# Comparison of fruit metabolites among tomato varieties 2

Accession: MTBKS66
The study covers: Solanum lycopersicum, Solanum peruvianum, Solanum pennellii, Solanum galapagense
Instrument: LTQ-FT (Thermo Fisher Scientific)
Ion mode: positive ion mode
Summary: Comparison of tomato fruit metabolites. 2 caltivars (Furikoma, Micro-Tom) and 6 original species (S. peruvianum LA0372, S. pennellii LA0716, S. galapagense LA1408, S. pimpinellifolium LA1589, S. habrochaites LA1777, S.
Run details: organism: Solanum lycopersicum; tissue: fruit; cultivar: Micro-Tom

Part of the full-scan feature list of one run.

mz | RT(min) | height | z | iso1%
758.555 | 45.92 | 3.9e4 | 1 | 55
529.375 | 45.92 | 1.5e4 | - | -
380.042 | 45.92 | 9.3e3 | - | -
547.396 | 45.95 | 1.1e4 | - | -
650.442 | 45.98 | 4.5e4 | - | -
309.998 | 45.98 | 2.8e4 | - | -
818.417 | 45.98 | 1.4e4 | 2 | 71
546.410 | 45.98 | 1.3e4 | - | -
553.264 | 45.98 | 1.2e4 | - | -
1124.646 | 45.98 | 1.1e4 | - | -
810.385 | 45.98 | 9.5e3 | 2 | 94
610.243 | 45.98 | 5.2e3 | - | -
716.508 | 46.00 | 4.6e4 | - | -
485.349 | 46.00 | 2.0e4 | - | -
1366.849 | 46.00 | 1.5e4 | - | -
787.590 | 46.00 | 1.3e4 | - | -
502.382 | 46.03 | 1.3e4 | - | -
516.391 | 46.05 | 2.7e4 | - | -
507.331 | 46.08 | 2.1e4 | - | -
266.233 | 46.08 | 1.8e4 | - | -
1139.615 | 46.08 | 1.0e4 | - | -
1101.664 | 46.08 | 1.0e4 | - | -
523.305 | 46.11 | 2.6e4 | - | -
502.367 | 46.11 | 2.4e4 | 1 | 34
650.428 | 46.11 | 9.2e3 | - | -
540.604 | 46.13 | 1.9e4 | - | -
791.482 | 46.13 | 1.4e4 | - | -
1118.686 | 46.13 | 9.8e3 | - | -
716.467 | 46.13 | 7.4e3 | - | -
610.213 | 46.13 | 7.1e3 | - | -
788.549 | 46.18 | 1.4e4 | - | -
380.043 | 46.18 | 8.9e3 | - | -
472.366 | 46.21 | 4.7e4 | 1 | 28
463.305 | 46.21 | 3.7e4 | 1 | 31
458.342 | 46.21 | 2.5e4 | - | -
486.380 | 46.21 | 2.0e4 | - | -
540.939 | 46.21 | 1.2e4 | - | -
784.480 | 46.21 | 1.1e4 | - | -
479.279 | 46.23 | 3.4e4 | - | -
428.338 | 46.26 | 4.2e4 | 1 | 29
